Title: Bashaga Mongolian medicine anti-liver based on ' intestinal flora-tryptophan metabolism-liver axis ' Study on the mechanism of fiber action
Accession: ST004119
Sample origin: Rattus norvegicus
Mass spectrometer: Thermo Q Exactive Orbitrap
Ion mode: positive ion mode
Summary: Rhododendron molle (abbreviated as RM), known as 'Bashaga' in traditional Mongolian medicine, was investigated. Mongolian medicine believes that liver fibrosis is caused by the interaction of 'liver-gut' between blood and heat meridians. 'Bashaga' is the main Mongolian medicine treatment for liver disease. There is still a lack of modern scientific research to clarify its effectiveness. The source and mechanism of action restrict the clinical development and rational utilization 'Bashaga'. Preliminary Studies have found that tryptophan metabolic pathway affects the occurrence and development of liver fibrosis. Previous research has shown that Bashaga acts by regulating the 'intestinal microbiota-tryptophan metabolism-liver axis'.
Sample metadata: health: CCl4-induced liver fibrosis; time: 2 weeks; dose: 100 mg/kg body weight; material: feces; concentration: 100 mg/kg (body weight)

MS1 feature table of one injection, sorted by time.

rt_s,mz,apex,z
292,317.2474,5.4e5,-
292,175.1481,5.3e5,-
292,261.2212,4.8e5,-
292,136.0216,4.1e5,-
292,325.2735,4.0e5,-
292,504.3128,2.5e5,-
292,243.2107,2.1e5,-
292,244.2270,1.8e5,-
292,107.0859,1.7e5,-
292,476.3457,1.6e5,-
294,480.3143,1.9e6,1
294,473.3624,1.8e6,1
294,437.3412,1.7e6,1
294,231.1590,8.5e5,-
294,425.2744,6.8e5,-
294,343.2631,6.3e5,-
294,361.2845,5.9e5,-
294,213.1484,5.7e5,-
294,447.2563,4.9e5,-
294,419.3306,4.6e5,-
294,323.1841,3.0e5,-
294,399.2525,1.8e5,-
294,550.3803,1.8e5,-
294,371.2188,1.7e5,-
294,321.1670,1.7e5,-
296,491.3729,4.2e5,-
296,111.5222,3.8e5,-
296,289.1796,3.1e5,-
296,199.9878,2.5e5,-
296,417.2999,2.5e5,-
296,488.3086,2.3e5,-
296,209.1173,1.8e5,-
296,301.2525,1.8e5,-
298,473.3260,2.1e6,1
298,427.3207,9.9e5,1
298,271.1151,4.8e5,-
298,258.2427,3.9e5,-
298,519.3315,1.6e5,-
301,275.2005,1.3e6,-
301,110.5221,6.9e5,-
